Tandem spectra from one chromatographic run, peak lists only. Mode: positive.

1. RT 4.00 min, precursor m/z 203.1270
vs (> 70 %): m/z 203.1254
m (10–30 %): m/z 83.0844 91.0571 96.0912 111.0844 139.0761 140.8548 157.0788 157.0962 157.1261 172.9507 180.0816 185.1181 186.1233 194.0882
w (≤ 10 %): m/z 129.0948 158.1170

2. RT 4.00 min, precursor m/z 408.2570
vs (> 70 %): m/z 217.1437 373.2180
s (30–70 %): m/z 97.0990 125.1211 157.0489 157.0830 160.1407 167.1106 181.1316 203.1289 205.1252 208.1113 213.1046 213.1661 231.1228 246.1406 355.2127 355.2235 360.3433 372.9272 408.2535
m (10–30 %): m/z 112.0840 175.0901 177.1088 219.0901 287.1779 338.1554 361.1967

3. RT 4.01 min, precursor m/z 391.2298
vs (> 70 %): m/z 107.0855 130.0928 135.1105 175.0995 217.1363 231.1264 304.0267 373.2141
s (30–70 %): m/z 97.0994 149.0186 157.0863 157.9071 158.1095 189.1130 214.0145 217.1728 225.1489 245.1413 272.1032 348.8585 354.2408 354.2708 355.2223 374.2336 378.2478 389.1877 389.2569 391.2340

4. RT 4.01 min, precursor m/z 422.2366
vs (> 70 %): m/z 227.1279 245.1394
s (30–70 %): m/z 123.0724 170.0894 171.1025 193.0537 203.1199 209.0789 213.1121 223.0954 225.1579 231.0818 233.1505 235.1155 264.1638 277.0906 289.1555 335.1643 341.1780 344.8636 357.1090 362.2099 365.2089 371.2400 388.1790 388.2118 399.1400 405.3519

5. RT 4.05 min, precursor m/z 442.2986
vs (> 70 %): m/z 442.2941
m (10–30 %): m/z 103.0747 133.0833 137.0980
w (≤ 10 %): m/z 158.9679 159.1660 207.1429 215.1004 237.1498 246.1640 247.1475 265.1629 283.1759 319.6933 323.1826 339.2123 342.2287 348.6948 355.1147 361.0414 367.2324 385.2271 391.2987 396.2574 401.1718 403.1731 410.2653 440.2392

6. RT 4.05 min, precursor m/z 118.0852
vs (> 70 %): m/z 118.0865
m (10–30 %): m/z 107.5138

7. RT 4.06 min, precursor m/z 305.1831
vs (> 70 %): m/z 113.0604 129.0509
s (30–70 %): m/z 125.0965 143.1050 161.1065 161.1384 188.0237 189.1238 203.0999 227.1158 238.0691 245.1537 247.8293 254.1470 269.1723 271.1535 273.1664 274.0345 281.0556 287.0833 289.1633 289.2701 290.1675
m (10–30 %): m/z 231.1360

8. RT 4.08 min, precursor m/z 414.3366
vs (> 70 %): m/z 97.0308 107.0875 133.0823 163.0733 178.0889 191.0617 247.1132 339.6886 381.2344
s (30–70 %): m/z 123.0438 151.0361 163.0925 171.1019 173.0609 187.1361 188.1437 201.1583 211.0236 243.0704 253.1087 262.0579 280.1866 345.2253 353.2124 360.9773 377.2700 378.2823 397.1841

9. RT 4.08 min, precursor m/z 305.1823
vs (> 70 %): m/z 245.1562
s (30–70 %): m/z 107.0739 111.1193 119.0913 191.0178
m (10–30 %): m/z 87.0408 97.0562 99.0484 113.0584 115.0797 129.0563 135.1104 195.1364 199.8971 204.1155 245.1813 247.1445 253.2004 265.0626 267.7167 282.8951 282.9386 289.1756 305.1819

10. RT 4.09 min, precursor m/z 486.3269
vs (> 70 %): m/z 486.3244
s (30–70 %): m/z 103.0733
m (10–30 %): m/z 135.0759 147.1025 167.1003 191.1230 215.1415 219.1401 279.1827 321.1491 427.0807 468.2785
w (≤ 10 %): m/z 87.0464 140.0655 149.0613 168.0963 200.0940 245.1454 259.0609 262.0484 283.1729 321.9761 322.1117 333.2164 391.2008 435.2333 443.3080 450.2328

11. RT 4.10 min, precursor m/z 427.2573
vs (> 70 %): m/z 139.0674 159.1135
s (30–70 %): m/z 103.0732 125.0855 140.0632 143.1028 176.1048 187.0737 188.0947 188.1165 202.1380 204.1412 219.1283 229.0344 239.0919 240.0950 240.1166 268.1432 277.1667 301.7260 305.0918 327.1873 341.2294 348.1979 369.1515 389.1157 392.2356 424.7463

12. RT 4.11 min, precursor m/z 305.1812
vs (> 70 %): m/z 113.0596
s (30–70 %): m/z 92.8950 114.0668 139.1143 143.1051 161.1335 169.0771 175.0117 181.0781 215.1619 219.1401 226.1015 238.0847 245.1473 253.1816 258.1402 267.0505 269.1794 283.0357 287.1543
m (10–30 %): m/z 171.0084 244.9587 290.2755
w (≤ 10 %): m/z 172.8148 206.2228

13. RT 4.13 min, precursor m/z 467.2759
vs (> 70 %): m/z 227.1282 251.1240
s (30–70 %): m/z 100.0522 150.9021 169.1135 173.1339 190.1125 197.0185 211.1510 217.1086 249.1460 252.1107 267.0703 276.1982 281.1396 293.2130 313.1625 349.2117 358.1583 362.7667 382.2877 385.1616 414.2461 431.2599 433.2826 435.2379 465.2236 465.2665

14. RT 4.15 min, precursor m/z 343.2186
vs (> 70 %): m/z 300.2170
s (30–70 %): m/z 99.0427 105.0293 115.0779 151.1074 163.0879 167.1058 171.0998 201.1222 209.1484 217.0971 235.1557 245.1553 255.1217 260.9014 281.1365 289.1696 301.2227 307.1934 325.2204 341.2853
m (10–30 %): m/z 208.1462 227.1554 243.0649 300.9019 308.2047 327.0801

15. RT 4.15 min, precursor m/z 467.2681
vs (> 70 %): m/z 467.2627
s (30–70 %): m/z 121.0371 127.1060 165.0946 217.1469 251.1218 252.7901 364.8602 449.2621 457.2208 461.3065 465.2648
m (10–30 %): m/z 146.0768 155.0625 177.1098 183.1012 251.1586 279.1567 285.1742 379.2352 386.2279 403.1185 404.2729 413.2922 415.2668 442.1294 450.2451 452.2778

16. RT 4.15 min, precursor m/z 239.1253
vs (> 70 %): m/z 163.0750
s (30–70 %): m/z 105.0342
m (10–30 %): m/z 106.0324 117.0934 141.0510 151.0708 164.0858 177.1092 195.1286 239.1262
w (≤ 10 %): m/z 113.0989 118.0829 165.0767 201.9039

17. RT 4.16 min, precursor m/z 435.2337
vs (> 70 %): m/z 89.0707 101.0550 177.0563 183.0850 203.0892 261.1102 292.1930 329.2084 359.9178 374.2191 375.1965 380.2347 402.3047 417.2404 419.0795 419.2098 433.2189
s (30–70 %): m/z 155.1071 163.1107 199.0946 282.1441 296.9390 377.2016 383.2021 397.2606 415.1615 418.1318 418.2619

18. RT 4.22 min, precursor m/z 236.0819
vs (> 70 %): m/z 236.0794
s (30–70 %): m/z 133.0553 155.0673 181.0655 214.0814
m (10–30 %): m/z 94.0543 100.9912 114.0630 139.0702 145.0145 163.0284 164.0898 174.0904 177.0353 181.0336 182.0376 192.0860 203.0328 203.0611 212.0305 215.0780 219.1438 221.0726 229.0622
w (≤ 10 %): m/z 214.7837 216.7870

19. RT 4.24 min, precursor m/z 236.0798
vs (> 70 %): m/z 236.0794
s (30–70 %): m/z 149.0399
m (10–30 %): m/z 155.0745 163.0296 181.0599 185.0189 195.0927 201.0547 214.0762 220.1160
w (≤ 10 %): m/z 113.0651 157.0544

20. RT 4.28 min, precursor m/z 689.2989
vs (> 70 %): m/z 689.2962
m (10–30 %): m/z 134.0844 252.1676 257.1196 261.1218 267.0185 287.1986 326.1602 426.2602 630.2167 633.1996 663.7083 687.3514
w (≤ 10 %): m/z 111.0364 177.1064 205.0145 267.1289 269.0428 303.1024 323.1259 328.1486 359.0280 360.1816 361.1972 436.2465 481.0952 579.2247 651.3112

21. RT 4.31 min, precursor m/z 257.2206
vs (> 70 %): m/z 142.1196 159.1497 257.2205
s (30–70 %): m/z 141.1356
m (10–30 %): m/z 91.0629 99.0822 135.0806 160.1494 163.0953 206.0318 212.2067 219.1286 223.1312 228.1930 236.1197 237.2085 239.1536 239.2100 240.0183 240.1199
w (≤ 10 %): m/z 79.0468 139.0324 160.1158

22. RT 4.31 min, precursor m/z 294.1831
vs (> 70 %): m/z 105.0686 160.0662 218.1115
s (30–70 %): m/z 99.0446 107.0486 117.0674 125.0945 128.8307 132.0662 133.0940 167.0619 171.1282 177.1142 184.1030 185.1240 186.9679 192.0774 205.1026 207.1433 228.9956 233.1226 233.1598
m (10–30 %): m/z 106.0759 107.8812 179.0854 191.0785 203.0833 276.1255

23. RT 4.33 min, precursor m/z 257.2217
vs (> 70 %): m/z 142.1183
s (30–70 %): m/z 159.1491
m (10–30 %): m/z 103.0679 105.0321 125.0855 127.8330 141.1331 141.1624 142.1697 143.0838 151.1462 160.1584 185.1319 195.1226 223.1607 235.0058 236.0981 239.1519 241.1373 245.1081
w (≤ 10 %): m/z 143.8553

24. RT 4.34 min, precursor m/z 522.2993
vs (> 70 %): m/z 134.0888 143.0997 149.0370 167.1414 229.1187 245.1392 247.1665 307.0986 317.1643 334.0843 337.1763 349.0591 357.0151 359.2083 458.1427 465.2420 485.2523 490.1629 519.2941 519.3655 520.2441 520.2816
s (30–70 %): m/z 139.0721 269.1403 307.1683 396.2579 464.1578 489.2346

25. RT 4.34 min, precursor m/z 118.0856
vs (> 70 %): m/z 118.0838
m (10–30 %): m/z 100.9968 102.7586

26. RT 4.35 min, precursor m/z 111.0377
vs (> 70 %): m/z 79.0184 88.0214 111.0341
s (30–70 %): m/z 74.9752 97.0288 99.0187 99.9487
m (10–30 %): m/z 98.9475 106.0287

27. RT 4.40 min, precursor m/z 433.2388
vs (> 70 %): m/z 245.1362
s (30–70 %): m/z 189.1107 227.1241 415.2323 416.2364
m (10–30 %): m/z 93.0676 99.0742 104.0646 107.0825 119.0980 135.0737 151.1072 153.0882 154.1008 171.0954 172.1048 191.0675 228.1282 246.1468 264.1705 271.1892 293.1516 295.1427 348.1797 397.2190 399.2119 399.2437 415.2946

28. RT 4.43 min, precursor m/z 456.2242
vs (> 70 %): m/z 239.1224
s (30–70 %): m/z 456.2231
m (10–30 %): m/z 116.0843 137.0586 185.1348 189.1083 189.8110 196.1265 204.7724 212.0908 239.0766 240.1361 242.0521 245.1406 247.0698 250.1039 261.0937 267.1287 268.1206 285.1200 291.1129 368.6745 389.2336 400.1935 419.2579 439.2283 439.3075 447.1254

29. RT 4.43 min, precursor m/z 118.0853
vs (> 70 %): m/z 118.0834
s (30–70 %): m/z 93.0925

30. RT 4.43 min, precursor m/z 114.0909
vs (> 70 %): m/z 114.0894
m (10–30 %): m/z 97.9633 106.6191

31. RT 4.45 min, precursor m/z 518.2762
vs (> 70 %): m/z 89.0574 153.0956 159.1211 181.0381 193.1091 196.0652 209.1020 210.1238 221.0366 222.1552 227.0532 245.1362 293.1244 299.1728 309.0738 309.1018 311.2234 350.1633 354.1737 357.1956 405.1001 407.1673 436.3292 459.1776 461.3186
s (30–70 %): m/z 221.1460 339.2166 344.1369

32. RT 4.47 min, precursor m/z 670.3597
vs (> 70 %): m/z 653.3812 670.3611
s (30–70 %): m/z 91.0458 113.0564 133.0894 139.0487 155.0641 167.0721 173.0756 177.1089 187.0793 217.0983 235.1492 261.1547 273.1176 369.7249 373.9070 383.1548 385.1380 447.2473 477.2541 487.3811 513.2676 601.8466 649.4296 653.3363 654.3412 668.3704

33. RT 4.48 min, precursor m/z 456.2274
vs (> 70 %): m/z 456.2299
s (30–70 %): m/z 107.0938 386.2585
m (10–30 %): m/z 129.0813 179.1040 182.1230 211.0903 226.0687 228.1419 231.0759 233.0656 233.1415 250.1699 267.1059 268.1206 289.2131 299.1521 300.1570 303.1540 307.1859 353.7137 373.2001 387.2555 421.2605 427.3152 440.2789 441.1762 453.2034

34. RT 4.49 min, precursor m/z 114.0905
vs (> 70 %): m/z 114.0888
m (10–30 %): m/z 84.0803 99.1116

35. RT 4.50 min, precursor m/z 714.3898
vs (> 70 %): m/z 155.0713 173.0761 217.1079
s (30–70 %): m/z 91.0399 127.0742 155.0902 157.0861 174.1001 199.0996 229.1335 335.2113 337.2125 347.1670 348.9101 365.2122 383.2119 389.0818 389.1584 392.1249 395.2094 433.2048 577.0912 626.8210 653.3257 697.3820 698.3383 709.0382 712.4407

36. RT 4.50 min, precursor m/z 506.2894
vs (> 70 %): m/z 197.1241 203.1367 209.1304 210.1349 211.1217 227.1239 257.1029 396.8116 453.2339 471.2583
s (30–70 %): m/z 89.0573 97.1130 163.1125 197.0850 202.1660 210.1667 220.9505 243.1695 245.1323 250.1097 283.1635 297.1607 349.0253 421.0991 433.2857 439.1693 487.3539 498.4584

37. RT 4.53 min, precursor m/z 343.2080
vs (> 70 %): m/z 97.1032 107.0875 113.0752 123.0725 141.0860 143.1074 155.0670 157.1255 171.0993 223.0922 243.1416 247.2038 254.0986 261.1768 293.2123 300.2185 328.2558
s (30–70 %): m/z 139.0790 210.9859 250.1695 283.1492 293.7641 300.9354 302.1886 314.6658 325.2337 326.2419 327.1833

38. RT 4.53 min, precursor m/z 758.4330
vs (> 70 %): m/z 217.1108 218.1082 293.0626 389.1677 433.2189 562.6693
s (30–70 %): m/z 89.0535 129.0540 155.0696 173.0917 225.1039 231.1239 234.0344 243.1164 244.1284 261.1314 274.7920 301.2148 305.1713 321.0811 365.1325 405.1274 483.3378 489.1725 521.2604 527.6523 680.2433 713.9592

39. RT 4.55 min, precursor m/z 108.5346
vs (> 70 %): m/z 98.5138
s (30–70 %): m/z 90.5229
m (10–30 %): m/z 89.5044 97.5112 105.0138
w (≤ 10 %): m/z 98.2015 100.0839

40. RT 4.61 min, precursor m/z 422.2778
vs (> 70 %): m/z 347.1751 387.2305 405.2401
s (30–70 %): m/z 97.0975 111.1180 115.0372 153.0759 191.1362 199.1224 213.1431 231.1424 239.0828 254.1855 257.1640 263.0504 277.1603 280.1870 289.1760 304.1829 305.1805 307.1023 313.2011 369.2358 370.2488 383.1548 398.2274 403.2596 420.2528

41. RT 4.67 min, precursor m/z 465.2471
vs (> 70 %): m/z 465.2465
s (30–70 %): m/z 93.0675 111.0424 121.9965 133.0628 140.0678 149.1317 187.1117 203.1142 225.1876 241.1403 245.1360 249.1064 259.1558 282.1901 296.3493 299.1381 315.1741 353.0594 401.9608 405.2157 408.2869 419.2372 421.2014 429.1908 429.2819 441.2175 456.7904

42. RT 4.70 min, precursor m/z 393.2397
vs (> 70 %): m/z 393.2401
s (30–70 %): m/z 121.0410 123.0748 127.1192 139.0533 167.0463 181.0807 203.0207 209.1536 243.0891 246.1174 283.2196 323.1364 326.2421 327.0362 354.0948 359.2459 367.2632 375.2176 378.1819 391.2321
m (10–30 %): m/z 121.0257 191.1772 212.2383 329.1643 331.2306 359.2157 361.1323

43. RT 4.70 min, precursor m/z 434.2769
vs (> 70 %): m/z 217.1054 399.2233
s (30–70 %): m/z 109.1007 125.0899 129.0495 141.0885 155.0757 155.1116 156.0688 157.0837 173.1142 189.1166 211.0179 227.1193 245.1422 258.2136 263.1082 273.1338 287.0970 287.1845 297.2020 320.1949 345.1589 375.1378 375.2393 389.2842 400.2424 421.5034

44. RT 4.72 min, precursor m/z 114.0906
vs (> 70 %): m/z 114.0906
m (10–30 %): m/z 113.6850 113.7465
w (≤ 10 %): m/z 114.1561 114.2814 114.3430

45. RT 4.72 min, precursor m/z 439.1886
vs (> 70 %): m/z 439.1923
m (10–30 %): m/z 91.0533 101.0588 110.1039 117.0845 123.1145 133.0962 139.0721 140.0703 145.0954 151.1218 177.0268 201.0992 233.9921 251.1234 279.1628 363.1754 365.2355 368.0981 369.0905 383.1157 412.9358 423.3381 437.2444
w (≤ 10 %): m/z 157.0788 325.2162 401.1244 420.8631

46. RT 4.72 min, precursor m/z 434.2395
vs (> 70 %): m/z 417.2044
s (30–70 %): m/z 173.0847
m (10–30 %): m/z 101.0608 129.0564 150.0508 164.0944 171.1021 173.1102 189.1213 227.0561 227.1404 229.1320 239.1534 241.1497 243.1357 261.1835 305.1682 311.1812 322.0012 338.2578 375.2505 376.2246 399.2414 400.2450 413.0933 418.2240 432.6906 434.2376

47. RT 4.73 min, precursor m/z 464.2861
vs (> 70 %): m/z 135.1152 167.1183 176.1603 193.0859 237.0688 242.1386 429.2392
s (30–70 %): m/z 99.0880 143.1004 149.0216 149.0593 153.0832 189.1159 203.1134 215.0890 227.1190 241.1391 246.1428 271.2185 275.1318 275.2010 293.2093 297.2090 351.2465 411.2328 429.3269 449.2169 449.2674

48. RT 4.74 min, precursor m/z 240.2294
vs (> 70 %): m/z 240.2312
m (10–30 %): m/z 127.1596 183.1716
w (≤ 10 %): m/z 102.0847 133.0779 134.0866 151.8779 156.0565 156.0888 163.0749 165.1250 166.0612 173.0789 181.1638 205.1082 209.1308 215.2583 217.1173 238.2045

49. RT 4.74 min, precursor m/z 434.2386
vs (> 70 %): m/z 126.0546 173.0842 245.1409 365.2845 399.2361
s (30–70 %): m/z 138.0963 155.0722 189.1077 218.1525 227.1221 228.1239 229.1421 240.2338 250.9345 259.1379 309.1437 321.2027 355.1733 366.3497 375.2478 375.2949 400.2353 401.7659 416.2755 417.1951 417.2292 418.2246 429.2942

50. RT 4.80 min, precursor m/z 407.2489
vs (> 70 %): m/z 139.0497 405.2534 407.2446
s (30–70 %): m/z 93.0673 121.0363 158.1092 161.0978 197.0709 223.1721 278.8866 317.0575 373.2260 389.2453 391.3498 405.3391
m (10–30 %): m/z 140.0417 143.1025 177.1322 180.0706 208.1281 279.1622 279.8568 289.1819 335.1454 345.0106 348.2158 363.2390 402.0598

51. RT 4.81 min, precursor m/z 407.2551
vs (> 70 %): m/z 407.2515
m (10–30 %): m/z 82.9448 90.9716 116.0476 121.0364 137.0653 139.0418 155.1040 158.0592 163.1304 166.0967 189.1046 189.1374 205.7944 245.1387 259.8963 278.2529 308.1197 341.2509 343.1705 373.1800 373.2453 387.2467 388.0804 391.1529 405.2597
w (≤ 10 %): m/z 369.0974 389.2484

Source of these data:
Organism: Homo sapiens
Mass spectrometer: maXis
Study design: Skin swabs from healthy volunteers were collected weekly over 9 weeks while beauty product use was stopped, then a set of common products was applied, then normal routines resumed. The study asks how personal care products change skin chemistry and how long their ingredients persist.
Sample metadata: treatment: personal products before study; time: week 0.5; method: C18 positive ESI, maXis Q-TOF; material: skin swab, Arm; clinical group: healthy
Dataset: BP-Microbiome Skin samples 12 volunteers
